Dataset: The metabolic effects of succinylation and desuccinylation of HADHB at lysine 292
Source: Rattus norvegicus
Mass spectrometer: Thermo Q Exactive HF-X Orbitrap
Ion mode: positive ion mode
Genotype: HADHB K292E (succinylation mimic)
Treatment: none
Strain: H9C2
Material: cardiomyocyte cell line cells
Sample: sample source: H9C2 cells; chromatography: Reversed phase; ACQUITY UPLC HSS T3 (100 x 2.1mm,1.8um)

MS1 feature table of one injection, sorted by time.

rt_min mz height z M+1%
0.74 880.3976 3.6e6 - -
0.74 800.4121 3.6e6 - -
0.74 468.7171 3.5e6 - -
0.74 288.7684 3.5e6 - -
0.74 644.5845 3.3e6 - -
0.74 844.4387 3.2e6 - -
0.74 345.8590 3.1e6 - -
0.74 286.7718 3.1e6 - -
0.74 534.6488 3.1e6 - -
0.74 404.6860 3.1e6 - -
0.74 452.6597 3.0e6 - -
0.74 462.6436 2.8e6 - -
0.74 390.7549 2.7e6 - -
0.74 100.9174 2.6e6 - -
0.74 744.5239 2.6e6 - -
0.74 452.7095 2.5e6 - -
0.74 684.4961 2.5e6 - -
0.74 940.3640 2.5e6 - -
0.74 526.6769 2.4e6 - -
0.74 346.7272 2.4e6 - -
0.74 560.5922 2.3e6 - -
0.74 394.7027 2.2e6 - -
0.74 400.9842 2.2e6 - -
0.74 652.5634 2.1e6 - -
0.74 342.8202 1.8e6 - -
0.74 794.4197 1.6e6 - -
0.74 760.5003 1.5e6 - -
0.74 438.6842 1.4e6 - -
0.76 277.0626 6.9e6 - -
0.76 432.7424 6.6e6 - -
0.76 628.6077 5.8e6 - -
0.76 329.9223 4.5e6 - -
0.76 784.4330 4.2e6 - -
0.76 341.0284 4.0e6 - -
0.76 470.6957 4.0e6 - -
0.76 334.7943 3.9e6 - -
0.76 398.9877 3.8e6 - -
0.76 450.7119 3.7e6 - -
0.76 447.8389 3.3e6 - -
0.76 285.9032 3.3e6 - -
0.76 331.9208 3.0e6 - -
0.76 219.0264 2.9e6 - -
0.76 299.0437 2.8e6 - -
0.76 416.7326 2.8e6 - -
0.76 389.8784 2.6e6 - -
0.76 343.8619 2.6e6 - -
0.76 414.7557 2.6e6 - -
0.76 898.3630 2.5e6 - -
0.76 221.9880 2.5e6 - -
0.76 456.9442 2.3e6 - -
0.76 302.1149 2.2e6 - -
0.76 403.8178 2.1e6 - -
0.76 458.9431 2.0e6 - -
0.76 574.8581 2.0e6 - -
0.76 403.9093 1.9e6 - -
0.76 401.9125 1.9e6 - -
0.76 168.9638 1.8e6 - -
0.76 266.0108 1.6e6 - -
0.76 380.7739 1.5e6 - -
0.76 563.7544 1.4e6 - -
0.77 214.0060 9.7e6 - -
0.77 271.9652 9.3e6 - -
0.77 436.7357 8.0e6 - -
0.77 265.1120 7.0e6 - -
0.77 170.0421 3.8e6 - -
0.77 387.8822 3.7e6 - -
0.77 198.0850 3.6e6 - -
0.77 249.9832 3.6e6 - -
0.77 412.7364 3.4e6 - -
0.77 273.9628 3.0e6 - -
0.77 576.6829 3.0e6 - -
0.77 244.0794 2.9e6 - -
0.77 287.9001 2.6e6 - -
0.77 248.9991 2.5e6 - -
0.77 358.7731 2.3e6 - -
0.77 445.8424 2.3e6 - -
0.77 494.6926 2.3e6 - -
0.77 175.1186 1.7e6 - -
0.77 366.9130 1.6e6 - -
0.78 352.0552 8.5e6 - -
0.78 176.0404 7.3e6 - -
0.78 170.0327 6.0e6 - -
0.79 197.0406 9.8e6 - -
0.79 160.0344 9.1e6 - -
0.79 330.0736 8.1e6 - -
0.79 153.0771 8.0e6 - -
0.79 374.0382 7.2e6 - -
0.79 174.0142 6.3e6 - -
0.79 354.8002 6.2e6 - -
0.79 238.8629 5.7e6 - -
0.79 217.0684 4.8e6 - -
0.79 136.0619 4.6e6 - -
0.79 156.0630 4.0e6 - -
0.79 241.0239 3.9e6 - -
0.79 132.9870 3.6e6 - -
0.79 431.9946 3.5e6 - -
0.79 182.0811 3.4e6 - -
0.79 218.1384 3.2e6 - -
0.79 298.8356 2.9e6 - -
0.79 206.0399 2.9e6 - -
0.79 710.6178 2.8e6 - -
0.79 204.1232 2.3e6 - -
0.79 352.9835 1.6e6 - -
0.79 152.0318 1.4e6 - -
0.79 156.9637 1.3e6 - -
0.81 139.1462 1.0e7 - -
0.81 224.9028 9.4e6 - -
0.81 123.9718 8.4e6 - -
0.81 176.0663 8.2e6 - -
0.81 296.8382 7.9e6 - -
0.81 183.1101 6.4e6 - -
0.81 129.0521 6.0e6 - -
0.81 594.6984 5.6e6 - -
0.81 436.8019 4.3e6 - -
0.81 165.0137 3.3e6 - -
0.81 192.9616 2.4e6 - -
0.81 93.1408 2.0e6 - -
0.81 366.8910 1.5e6 - -
0.82 408.9584 9.2e6 - -
0.82 502.8329 9.2e6 - -
0.82 302.8292 8.9e6 - -
0.82 500.8351 8.6e6 - -
0.82 536.7437 8.2e6 - -
0.82 328.9367 7.4e6 - -
0.82 262.9244 6.7e6 - -
0.82 422.8237 6.1e6 - -
0.82 524.8785 6.1e6 - -
0.82 178.9248 6.0e6 - -
0.82 224.9515 5.9e6 - -
0.82 433.0036 5.8e6 - -
0.82 328.9541 5.6e6 - -
0.82 504.8235 5.6e6 - -
0.82 558.7941 5.5e6 - -
0.82 526.8757 5.4e6 - -
0.82 596.6933 4.8e6 - -
0.82 490.9615 4.6e6 - -
0.82 362.8490 4.4e6 - -
0.82 364.8670 4.3e6 - -
0.82 320.8839 4.0e6 - -
0.82 620.7460 3.9e6 - -
0.82 378.8463 3.7e6 - -
0.82 552.7196 3.5e6 - -
0.82 548.9233 3.4e6 - -
0.82 678.6902 3.2e6 - -
0.82 400.8892 3.1e6 - -
0.82 350.9172 2.9e6 - -
0.82 616.7513 2.9e6 - -
0.82 306.9063 2.9e6 - -
0.82 446.8694 2.9e6 - -
0.82 214.0246 2.8e6 - -
0.82 410.9591 2.7e6 - -
0.82 554.7114 2.6e6 - -
0.82 438.8004 2.3e6 - -
0.82 401.2864 2.1e6 - -
0.82 516.8073 2.1e6 - -
0.82 644.7865 2.1e6 - -
0.82 261.1304 1.9e6 - -
0.82 578.6796 1.8e6 - -
0.82 582.7507 1.8e6 - -
0.83 444.8729 1.0e7 - -
0.83 294.8417 9.1e6 - -
0.83 386.9170 8.5e6 - -
0.83 466.9193 8.3e6 - -
0.83 560.7877 7.9e6 - -
0.83 476.7887 7.6e6 - -
0.83 284.9715 7.1e6 - -
0.83 318.8862 6.3e6 - -
0.83 480.7809 6.1e6 - -
0.83 538.7397 6.0e6 - -
0.83 618.7478 5.5e6 - -
0.83 306.8890 5.4e6 - -
0.83 376.8459 5.0e6 - -
0.83 326.8743 4.9e6 - -
0.83 173.0784 4.9e6 - -
0.83 299.0081 4.7e6 - -
0.83 274.9641 4.4e6 - -
0.83 434.8031 4.3e6 - -
0.83 468.9156 4.1e6 - -
0.83 582.8343 4.1e6 - -
0.83 217.0063 3.7e6 - -
0.83 642.7897 3.7e6 - -
0.83 576.7574 3.2e6 - -
0.83 676.7004 3.2e6 - -
0.83 612.6706 3.0e6 - -
0.83 458.8485 2.8e6 - -
0.83 592.7054 2.8e6 - -
0.83 700.7459 2.7e6 - -
0.83 560.7062 2.6e6 - -
0.83 634.7205 2.6e6 - -
0.83 670.6190 2.3e6 - -
0.83 180.9223 2.3e6 - -
0.83 460.8435 2.3e6 - -
0.83 736.6594 2.2e6 - -
0.83 796.6116 2.0e6 - -
0.83 558.7090 2.0e6 - -
0.83 308.8782 1.9e6 - -
0.83 386.8900 1.8e6 - -
0.83 332.9237 1.7e6 - -
0.84 534.7475 4.8e6 - -
0.84 598.6933 3.1e6 - -
0.84 356.7970 2.8e6 - -
0.84 794.6120 2.4e6 - -
0.84 610.6723 2.3e6 - -
0.84 240.8776 2.2e6 - -
0.84 792.6200 1.8e6 - -
0.84 150.9766 1.8e6 - -
0.84 478.7030 1.7e6 - -
0.84 318.8024 1.2e6 - -
0.86 183.9750 9.2e6 - -
0.86 654.6537 4.5e6 - -
0.86 656.6228 3.9e6 - -
0.86 79.9903 3.6e6 - -
0.86 712.6130 3.2e6 - -
0.86 201.0883 2.9e6 - -
0.86 436.6879 1.8e6 - -
0.86 205.9563 1.6e6 - -
0.86 75.0447 1.5e6 - -
0.86 204.9226 1.4e6 - -
0.87 357.2607 3.9e6 - -
0.87 518.7171 3.6e6 - -
0.87 686.5674 2.3e6 - -
0.87 600.6639 2.0e6 - -
0.87 770.5614 2.0e6 - -
0.87 762.4966 1.6e6 - -
0.87 159.0275 1.4e6 - -
0.87 752.5038 1.4e6 - -
0.87 768.5790 1.2e6 - -
0.88 570.6523 6.5e6 - -
0.88 690.5508 6.5e6 - -
0.88 454.7189 5.6e6 - -
0.88 428.6974 5.4e6 - -
0.88 492.6468 5.0e6 - -
0.88 550.6065 3.7e6 - -
0.88 608.5643 3.5e6 - -
0.88 714.5869 3.1e6 - -
0.88 239.0896 3.0e6 - -
0.88 716.5696 2.6e6 - -
0.88 586.6291 2.6e6 - -
0.88 664.5269 2.5e6 - -
0.88 864.4236 2.4e6 - -
0.88 772.5630 2.4e6 - -
0.88 480.7463 2.2e6 - -
0.88 444.6719 2.1e6 - -
0.88 922.3925 2.1e6 - -
0.88 402.7546 2.0e6 - -
0.88 216.8806 1.9e6 - -
0.88 808.4727 1.8e6 - -
0.88 276.7884 1.8e6 - -
0.88 166.9343 1.7e6 - -
0.88 392.7519 1.7e6 - -
0.88 358.8205 1.4e6 - -
0.89 488.6561 6.5e6 - -
0.89 548.6120 6.2e6 - -
0.89 434.6917 5.9e6 - -
0.89 350.9856 3.2e6 - -
0.89 706.5270 2.9e6 - -
0.89 486.6567 2.9e6 - -
0.89 666.5271 2.1e6 - -
0.89 566.5814 2.0e6 - -
0.89 562.5851 2.0e6 - -
0.89 578.6721 1.9e6 - -
0.89 552.6066 1.8e6 - -
0.89 694.5446 1.7e6 - -
0.89 364.8271 1.7e6 - -
0.89 780.4490 1.6e6 - -
0.89 782.4422 1.6e6 - -
0.89 948.4175 1.5e6 - -
0.90 806.4784 2.4e6 - -
0.90 564.5816 2.2e6 - -
0.90 764.4896 2.2e6 - -
0.90 610.5589 1.7e6 - -
0.90 469.0997 1.3e6 - -
0.90 156.1494 1.1e6 - -
0.92 541.1235 2.1e6 - -
0.92 197.0780 2.0e6 - -
0.92 403.8178 1.6e6 - -
0.92 284.8588 1.5e6 - -
0.92 458.9430 1.3e6 - -
0.93 188.1752 2.4e6 - -
0.93 317.1152 1.7e6 - -
0.93 269.2088 1.3e6 - -
0.94 466.9197 9.6e6 - -
0.94 186.1180 8.6e6 - -
0.94 468.9185 5.1e6 - -
0.94 328.9552 4.6e6 - -
0.94 140.0681 3.8e6 - -
0.94 189.1347 3.7e6 - -
0.94 342.9301 3.2e6 - -
0.94 150.0141 2.9e6 - -
0.94 207.9720 2.6e6 - -
0.94 341.0285 2.6e6 - -
0.94 180.1475 2.5e6 - -
0.94 185.9602 1.8e6 - -
0.94 171.0998 1.6e6 - -
0.94 181.0830 1.3e6 - -
0.94 287.9930 1.1e6 - -
0.96 164.0079 8.7e6 - -
0.96 90.5264 7.8e6 - -
0.96 104.0711 7.2e6 - -
0.96 277.0615 6.7e6 - -
0.96 280.0928 6.2e6 - -
0.96 98.0969 5.9e6 - -
0.96 198.0853 5.0e6 - -
0.96 185.9899 4.6e6 - -
0.96 115.1233 4.6e6 - -
0.96 307.6523 4.5e6 - -
0.96 160.1811 4.2e6 - -
0.96 399.1463 3.7e6 - -
0.96 263.1467 3.5e6 - -
0.96 84.0446 3.0e6 - -
0.96 181.0281 2.9e6 - -
0.96 165.0509 2.9e6 - -
0.96 237.1460 2.5e6 - -
0.96 299.0435 2.5e6 - -
0.96 244.0796 1.8e6 - -
0.96 220.0672 1.6e6 - -
0.96 138.0741 1.4e6 - -
0.96 456.9442 1.4e6 - -
0.96 201.0729 1.1e6 - -
0.96 464.0897 9.2e5 - -
0.97 126.0219 9.1e6 - -
0.97 176.1029 8.9e6 - -
0.97 144.0481 8.2e6 - -
0.97 76.0399 7.6e6 - -
0.97 134.0445 7.4e6 - -
0.97 106.0500 7.1e6 - -
0.97 93.6023 6.8e6 - -
0.97 85.0892 5.8e6 - -
0.97 133.0737 4.4e6 - -
0.97 403.0282 4.3e6 - -
0.97 159.0760 3.3e6 - -
0.97 289.9445 3.2e6 - -
0.97 85.0846 2.7e6 - -
0.97 127.1233 2.5e6 - -
0.97 460.9869 1.8e6 - -
0.97 310.9986 1.7e6 - -
0.97 374.7825 1.2e6 - -
0.98 170.0422 5.3e6 - -
0.98 311.9844 4.2e6 - -
0.98 333.9643 3.8e6 - -
0.98 172.9563 2.8e6 - -
0.98 453.9239 2.1e6 - -
0.98 290.0005 2.0e6 - -
0.98 326.0141 1.5e6 - -
0.98 124.9377 1.4e6 - -
0.98 225.2053 1.3e6 - -
0.98 167.0926 8.4e5 - -
0.99 75.0446 8.2e6 - -
0.99 278.8812 5.5e6 - -
0.99 322.8614 2.8e6 - -
0.99 524.8069 1.4e6 - -
0.99 249.1557 1.2e6 - -
0.99 115.0868 9.5e5 - -
0.99 204.0865 9.4e5 - -
0.99 306.8710 9.2e5 - -
0.99 366.1397 9.1e5 - -
1.00 320.8656 7.4e6 - -
1.00 131.0107 6.8e6 - -
1.00 240.9256 6.5e6 - -
1.00 404.8480 5.2e6 - -
1.00 114.0554 2.3e6 - -
1.00 336.8386 1.8e6 - -
1.00 440.8251 1.7e6 - -
1.00 384.1507 1.6e6 - -
1.00 462.8042 1.6e6 - -
1.00 420.8226 1.4e6 - -
1.00 520.1405 1.4e6 - -
1.00 498.7832 1.2e6 - -
1.00 380.8223 1.0e6 - -
1.00 500.7811 8.8e5 - -
1.02 75.0640 8.9e6 1 10
1.02 284.8890 4.6e6 - -
1.02 108.0812 4.5e6 - -
1.02 117.1023 3.6e6 - -
1.02 116.9950 3.1e6 - -
1.02 519.1362 2.4e6 - -
1.02 358.8205 1.7e6 - -
1.02 436.7804 1.3e6 - -
1.02 115.0949 9.6e5 - -
1.02 151.0969 9.5e5 - -
1.02 187.0647 8.2e5 - -
1.03 102.0917 4.9e6 - -
1.03 90.0917 1.7e6 - -
1.03 378.8245 1.7e6 - -
1.03 184.0836 1.7e6 - -
1.03 438.7811 1.2e6 - -
1.03 124.0588 9.5e5 - -
1.03 112.0762 8.7e5 - -
1.03 198.0974 8.1e5 - -
1.04 113.0003 3.8e6 - -
1.04 152.0163 1.4e6 - -
1.04 126.0553 1.3e6 - -
1.04 262.8600 9.1e5 - -
1.06 335.2777 2.6e6 1 20
1.06 143.0336 1.6e6 - -
1.06 144.6054 9.5e5 - -
1.06 256.2639 8.6e5 - -
1.07 183.0809 9.0e6 - -
1.07 136.0218 7.2e6 - -
1.07 445.1203 4.8e6 - -
